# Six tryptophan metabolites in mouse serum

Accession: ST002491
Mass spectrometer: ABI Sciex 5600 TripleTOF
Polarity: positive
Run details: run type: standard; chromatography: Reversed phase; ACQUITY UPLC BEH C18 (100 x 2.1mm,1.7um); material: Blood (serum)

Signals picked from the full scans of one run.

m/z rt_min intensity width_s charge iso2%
125.968 0.56 6.3e1 52 - -
353.870 0.56 6.0e1 13 - -
178.121 0.56 5.7e1 26 - -
315.846 0.56 5.0e1 18 - -
281.051 0.56 4.7e1 23 - -
121.065 0.56 4.7e1 18 - -
276.893 0.61 2.3e2 10 - -
82.996 0.61 1.2e2 18 - -
171.992 0.61 1.2e2 26 - -
98.971 0.61 1.1e2 57 - -
172.956 0.61 1.1e2 18 - -
226.954 0.61 1.0e2 31 - -
169.087 0.61 7.0e1 18 - -
251.126 0.61 6.4e1 13 - -
355.071 0.61 6.4e1 28 - -
188.936 0.61 6.0e1 18 - -
410.761 0.61 4.1e1 31 - -
68.993 0.65 1.1e2 21 - -
296.858 0.65 9.7e1 34 - -
313.141 0.65 8.8e1 10 - -
355.107 0.65 7.6e1 23 - -
301.140 0.65 6.6e1 36 - -
81.937 0.65 4.7e1 16 - -
313.878 0.65 3.9e1 39 - -
171.101 0.65 3.5e1 26 - -
193.120 0.69 5.4e1 21 - -
142.989 0.69 4.0e1 41 - -
114.110 0.69 3.7e1 26 - -
185.926 0.74 5.1e1 47 - -
174.954 0.74 3.8e1 23 - -
87.943 0.74 3.7e1 28 - -
115.963 0.74 3.5e1 13 - -
293.853 0.78 1.2e2 57 - -
393.296 0.82 1.1e2 44 - -
241.881 0.82 6.9e1 21 - -
186.981 0.82 5.7e1 28 - -
520.143 0.82 4.6e1 21 - -
197.087 0.82 3.8e1 21 - -
69.010 0.82 3.1e1 23 - -
303.853 0.82 2.8e1 21 - -
84.959 0.87 8.6e2 10 - -
110.008 0.87 6.0e2 10 - -
56.964 0.87 2.8e2 10 - -
125.985 0.87 1.9e2 18 - -
230.890 0.87 1.8e2 10 - -
219.898 0.87 1.7e2 13 - -
61.007 0.87 1.7e2 13 - -
161.012 0.87 1.6e2 13 - -
247.893 0.87 1.4e2 10 - -
112.006 0.87 1.0e2 13 - -
237.864 0.87 9.2e1 8 - -
398.766 0.87 8.6e1 18 - -
136.921 0.87 6.5e1 36 - -
279.861 0.87 6.2e1 36 - -
134.942 0.87 4.8e1 16 - -
253.908 0.87 2.9e1 26 - -
341.094 0.91 1.1e2 54 - -
239.090 0.91 9.3e1 47 - -
140.961 0.91 8.8e1 49 - -
416.372 0.91 4.7e1 31 - -
144.983 0.91 4.7e1 21 - -
370.840 0.91 4.6e1 23 - -
188.939 0.91 4.2e1 16 - -
235.870 0.91 3.8e1 34 - -
119.087 0.95 1.7e2 21 - -
234.862 0.95 6.0e1 26 - -
268.911 0.95 5.0e1 21 - -
283.827 0.95 4.6e1 16 - -
306.894 0.99 3.3e1 18 - -
196.915 1.04 1.0e2 26 - -
273.891 1.04 7.1e1 13 - -
363.785 1.04 5.9e1 16 - -
143.081 1.04 5.5e1 41 - -
219.936 1.04 5.1e1 13 - -
219.174 1.04 3.9e1 41 - -
129.103 1.04 3.6e1 18 - -
353.831 1.04 3.5e1 34 - -
315.842 1.08 6.2e1 16 - -
307.860 1.08 5.9e1 23 - -
78.985 1.08 4.4e1 21 - -
383.796 1.08 4.3e1 21 - -
80.049 1.12 7.0e1 13 - -
87.924 1.12 7.0e1 49 - -
285.880 1.12 5.1e1 23 - -
356.279 1.12 4.3e1 21 - -
111.967 1.12 4.2e1 36 - -
332.279 1.12 4.1e1 18 - -
223.063 1.12 3.9e1 28 - -
131.117 1.12 3.4e1 28 - -
144.958 1.12 2.8e1 28 - -
304.896 1.17 1.2e2 21 - -
313.143 1.17 1.1e2 36 - -
245.079 1.17 9.9e1 21 - -
336.127 1.17 9.1e1 47 - -
141.936 1.17 5.7e1 47 - -
241.253 1.17 5.3e1 21 - -
225.916 1.17 5.1e1 44 - -
386.151 1.17 5.1e1 18 - -
210.927 1.17 4.9e1 21 - -
134.081 1.17 4.8e1 34 - -
414.269 1.17 3.5e1 10 - -
365.105 1.21 2.7e2 13 - -
129.971 1.21 7.7e1 28 - -
256.891 1.21 7.5e1 41 - -
62.865 1.21 5.9e1 18 - -
226.952 1.21 5.1e1 23 - -
359.208 1.25 8.9e1 26 - -
205.087 1.25 8.5e1 39 - -
301.143 1.25 8.5e1 13 - -
372.102 1.25 7.4e1 39 - -
206.950 1.25 6.5e1 21 - -
64.005 1.25 3.8e1 10 - -
121.101 1.25 3.8e1 28 - -
160.967 1.30 7.1e1 28 - -
215.124 1.34 7.3e1 23 - -
373.099 1.34 5.2e1 47 - -
59.049 1.38 1.7e2 75 - -
167.952 1.47 6.3e2 10 - -
134.955 1.47 5.4e2 10 - -
135.930 1.47 1.0e2 18 - -
162.973 1.51 4.5e2 10 - -
217.107 1.51 2.3e2 16 - -
95.016 1.51 2.1e2 13 - -
257.249 1.51 1.9e2 34 - -
115.938 1.51 1.7e2 18 - -
208.942 1.56 8.9e2 16 - -
194.117 1.56 2.9e2 26 - -
257.147 1.56 2.5e2 16 - -
55.006 1.56 2.3e2 26 - -
95.973 1.56 2.0e2 16 - -
273.889 1.64 5.3e1 16 - -
279.159 1.64 5.1e1 21 - -
285.847 1.69 4.6e1 10 - -
218.929 1.69 3.6e1 16 - -
55.934 1.73 2.2e2 57 - -
75.044 1.73 8.2e1 39 - -
445.119 1.73 5.5e1 10 - -
270.889 1.73 4.3e1 18 - -
143.034 1.73 3.1e1 31 - -
359.204 1.77 5.7e1 62 - -
276.899 1.77 5.5e1 28 - -
144.957 1.77 4.7e1 23 - -
210.924 1.77 3.8e1 44 - -
69.044 1.77 3.2e1 57 - -
129.052 1.81 4.4e2 13 - -
184.985 1.81 1.4e2 49 - -
386.152 1.81 1.1e2 23 - -
341.092 1.81 1.0e2 23 - -
371.314 1.81 8.5e1 39 - -
275.161 1.81 7.3e1 8 - -
188.938 1.81 5.6e1 16 - -
250.189 1.81 2.6e1 16 - -
153.091 1.81 2.6e1 28 - -
163.075 1.86 2.0e2 78 - -
145.954 1.86 1.8e2 26 - -
139.963 1.86 1.5e2 57 - -
191.938 1.86 1.4e2 18 - -
182.985 1.86 1.3e2 70 - -
193.924 1.86 9.9e1 31 - -
125.988 1.86 9.4e1 21 - -
223.907 1.86 7.4e1 57 - -
196.915 1.86 7.3e1 23 - -
157.964 1.86 7.1e1 23 - -
118.942 1.86 6.4e1 21 - -
253.908 1.86 5.9e1 21 - -
173.129 1.86 5.7e1 23 - -
161.011 1.86 5.1e1 57 - -
113.939 1.86 4.6e1 26 - -
153.127 1.86 3.5e1 10 - -
114.110 1.86 3.3e1 26 - -
145.930 1.90 2.0e2 47 - -
55.010 1.90 1.7e2 16 - -
140.993 1.90 1.2e2 73 - -
157.967 1.90 1.1e2 23 - -
253.837 1.90 9.9e1 39 - -
62.866 1.90 9.5e1 41 - -
241.251 1.90 6.5e1 26 - -
384.251 1.90 4.3e1 13 - -
177.090 1.90 4.1e1 36 - -
141.068 1.94 1.5e2 18 - -
310.113 1.94 1.4e2 26 - -
146.937 1.94 1.2e2 28 - -
398.769 1.94 1.1e2 21 - -
246.860 1.94 9.5e1 21 - -
110.008 1.94 7.6e1 36 - -
179.108 1.94 7.4e1 16 - -
265.860 1.94 5.2e1 39 - -
99.043 1.94 3.8e1 21 - -
221.153 1.99 9.4e1 21 - -
353.836 1.99 8.3e1 23 - -
140.961 1.99 8.1e1 60 - -
139.988 1.99 8.0e1 34 - -
372.098 1.99 7.8e1 31 - -
245.894 1.99 6.9e1 36 - -
256.895 1.99 4.6e1 18 - -
177.054 1.99 4.5e1 23 - -
91.054 1.99 4.1e1 111 - -
371.103 2.03 2.1e2 18 - -
55.006 2.03 1.1e2 34 - -
193.919 2.03 6.1e1 49 - -
136.062 2.03 5.9e1 26 - -
213.923 2.03 5.9e1 28 - -
446.118 2.07 6.7e1 31 - -
217.859 2.07 6.0e1 21 - -
171.099 2.07 4.8e1 36 - -
100.931 2.07 4.7e1 41 - -
78.985 2.07 4.2e1 36 - -
194.118 2.12 6.6e2 10 1 -
309.203 2.12 1.7e2 44 - -
234.099 2.12 1.3e2 26 - -
373.098 2.12 1.2e2 31 - -
225.915 2.12 9.2e1 16 - -
171.993 2.12 8.4e1 70 - -
185.925 2.12 7.4e1 75 - -
286.920 2.12 6.6e1 31 - -
74.060 2.12 6.1e1 44 - -
69.014 2.12 5.7e1 21 - -
304.894 2.12 5.3e1 23 - -
265.178 2.12 4.4e1 28 - -
157.085 2.12 4.2e1 18 - -
108.080 2.16 2.1e2 13 - -
172.956 2.16 6.2e1 67 - -
126.055 2.16 2.4e1 23 - -
142.960 2.20 1.9e2 70 - -
303.884 2.20 1.0e2 47 - -
73.944 2.20 9.6e1 41 - -
154.966 2.20 8.0e1 47 - -
160.965 2.20 7.2e1 73 - -
296.861 2.20 6.9e1 54 - -
285.278 2.20 6.6e1 34 - -
303.853 2.20 4.9e1 21 - -
188.937 2.20 4.9e1 52 - -
90.945 2.20 3.0e1 13 - -
195.101 2.25 2.0e2 21 - -
159.965 2.25 2.0e2 28 - -
156.965 2.25 1.8e2 132 - -
155.000 2.25 1.6e2 16 - -
114.970 2.25 1.4e2 52 - -
327.079 2.25 1.0e2 21 - -
336.129 2.25 9.6e1 13 - -
178.122 2.25 9.3e1 41 - -
277.858 2.25 6.8e1 21 - -
174.955 2.25 6.4e1 31 - -
56.965 2.25 6.1e1 34 - -
253.910 2.25 5.5e1 10 - -
142.990 2.25 3.6e1 41 - -
313.143 2.29 1.4e2 47 - -
226.952 2.29 6.3e1 23 - -
219.174 2.29 4.1e1 18 - -
155.973 2.29 2.4e1 23 - -
256.080 2.33 9.0e1 16 - -
371.316 2.33 7.1e1 44 - -
193.121 2.33 3.8e1 47 - -
80.049 2.38 4.4e1 65 - -
184.925 2.38 3.3e1 18 - -
197.499 2.38 3.0e1 21 - -
276.119 2.42 1.2e2 13 - -
126.964 2.42 1.1e2 26 - -
274.089 2.42 9.5e1 16 - -
275.162 2.42 7.4e1 34 - -
249.108 2.42 7.0e1 21 - -
82.996 2.46 1.4e2 39 - -
148.933 2.46 1.0e2 67 - -
519.140 2.46 7.6e1 57 - -
115.963 2.46 6.5e1 44 - -
122.964 2.51 3.7e2 49 1 -
184.058 2.51 9.4e1 31 - -
131.967 2.51 8.1e1 98 - -
77.999 2.51 7.2e1 23 - -
208.133 2.51 6.1e1 21 - -
387.847 2.51 4.9e1 26 - -
132.931 2.51 4.7e1 41 - -
90.489 2.51 4.2e1 21 - -
143.035 2.51 3.4e1 23 - -
179.068 2.51 3.3e1 18 - -
89.507 2.51 2.8e1 28 - -
173.078 2.55 8.2e2 10 - -
113.963 2.55 4.5e2 65 - -
335.127 2.55 2.7e2 34 - -
133.927 2.55 1.5e2 88 - -
341.095 2.55 1.2e2 23 - -
183.072 2.55 7.4e1 54 - -
227.063 2.55 7.0e1 18 - -
131.117 2.55 6.6e1 23 - -
72.080 2.55 6.6e1 44 - -
181.927 2.55 6.3e1 34 - -
276.897 2.55 5.6e1 21 - -
284.835 2.55 5.2e1 16 - -
144.066 2.55 5.1e1 28 - -
55.009 2.59 1.8e2 54 - -
122.096 2.59 1.0e2 18 - -
137.964 2.59 7.5e1 83 - -
109.944 2.59 3.3e1 23 - -
295.856 2.64 9.0e1 16 - -
83.997 2.64 7.7e1 52 - -
293.857 2.64 7.6e1 31 - -
108.961 2.64 6.7e1 54 - -
332.280 2.64 6.5e1 34 - -
139.987 2.64 5.0e1 52 - -
218.927 2.64 4.5e1 21 - -
84.994 2.64 3.4e1 39 - -
68.993 2.68 1.9e2 36 - -
241.883 2.72 1.1e2 21 - -
400.167 2.72 7.8e1 21 - -
159.113 2.72 7.7e1 16 - -
373.097 2.72 6.3e1 26 - -
372.101 2.72 6.2e1 31 - -
69.993 2.72 5.1e1 26 - -
107.950 2.72 4.7e1 18 - -
55.007 2.76 1.7e2 31 - -
286.921 2.76 1.5e2 21 - -
279.093 2.76 1.4e2 119 - -
53.844 2.76 1.2e2 26 - -
310.116 2.76 1.2e2 8 - -
127.039 2.76 1.1e2 26 - -
81.937 2.76 1.1e2 28 - -
191.104 2.76 9.0e1 16 - -
414.270 2.76 8.0e1 21 - -
292.101 2.76 7.8e1 18 - -
140.963 2.76 6.6e1 34 - -
262.857 2.76 6.3e1 41 - -
83.940 2.76 6.2e1 62 - -
245.895 2.76 6.2e1 31 - -
100.932 2.76 5.9e1 31 - -
167.073 2.76 5.1e1 23 - -
269.078 2.81 5.4e1 26 - -
69.012 2.81 5.4e1 52 - -
385.311 2.81 5.3e1 26 - -
348.886 2.81 4.2e1 21 - -
164.079 2.81 3.6e1 23 - -
286.973 2.81 2.4e1 16 - -
127.072 2.85 7.6e2 10 - -
336.127 2.85 1.7e2 21 - -
129.971 2.85 1.3e2 10 - -
193.920 2.85 8.3e1 18 - -
235.168 2.85 7.5e1 34 - -
140.995 2.85 6.7e1 18 - -
331.209 2.85 6.7e1 28 - -
377.094 2.85 4.9e1 21 - -
179.106 2.85 4.6e1 16 - -
116.106 2.85 2.1e1 26 - -
221.154 2.89 5.8e1 31 - -
52.005 2.89 4.6e1 98 - -
143.081 2.94 6.6e1 10 - -
118.942 2.94 5.3e1 44 - -
184.061 2.94 4.6e1 21 - -
280.098 2.98 5.7e1 34 - -
234.943 2.98 5.1e1 28 - -
332.282 2.98 4.7e1 13 - -
145.133 2.98 3.9e1 13 - -
127.973 2.98 3.0e1 34 - -
193.121 3.02 5.6e1 13 - -
313.846 3.02 4.4e1 34 - -
132.931 3.02 2.7e1 16 - -
114.091 3.11 8.0e1 28 - -
140.961 3.11 5.2e1 16 - -
247.895 3.11 4.4e1 34 - -
245.078 3.15 1.8e2 16 - -
293.852 3.15 1.3e2 16 - -
209.943 3.15 1.2e2 23 - -
191.937 3.15 1.1e2 129 - -
275.159 3.15 1.1e2 10 - -
145.047 3.15 8.7e1 13 - -
213.923 3.15 7.9e1 21 - -
164.922 3.15 5.5e1 21 - -
141.938 3.15 5.2e1 23 - -
174.955 3.15 3.8e1 21 - -
165.094 3.15 2.8e1 23 - -
258.887 3.20 2.7e2 16 - -
226.952 3.20 1.3e2 18 - -
253.909 3.20 1.2e2 13 - -
99.969 3.20 1.0e2 23 - -
126.968 3.20 8.8e1 34 - -
313.882 3.20 8.7e1 18 - -
304.892 3.20 8.7e1 16 - -
274.096 3.20 5.4e1 21 - -
333.812 3.20 4.7e1 18 - -
355.108 3.24 1.3e2 10 - -
263.901 3.24 1.2e2 18 - -
253.181 3.24 7.3e1 75 - -
219.897 3.24 5.3e1 23 - -
285.882 3.28 1.0e2 21 - -
100.956 3.28 8.1e1 21 - -
175.974 3.28 7.8e1 23 - -
101.963 3.28 6.9e1 13 - -
69.044 3.28 4.9e1 16 - -
273.167 3.28 4.6e1 16 - -
194.118 3.33 9.0e2 10 - -
123.055 3.33 7.4e1 93 - -
123.081 3.33 5.8e1 34 - -
223.908 3.33 5.0e1 36 - -
125.967 3.33 4.4e1 49 - -
224.095 3.33 3.7e1 26 - -
140.991 3.37 1.0e2 52 - -
171.149 3.37 7.0e1 26 - -
138.971 3.37 6.5e1 104 - -
358.202 3.41 3.0e2 13 - -
309.205 3.41 2.6e2 10 - -
184.058 3.41 1.8e2 13 - -
182.961 3.41 1.8e2 36 - -
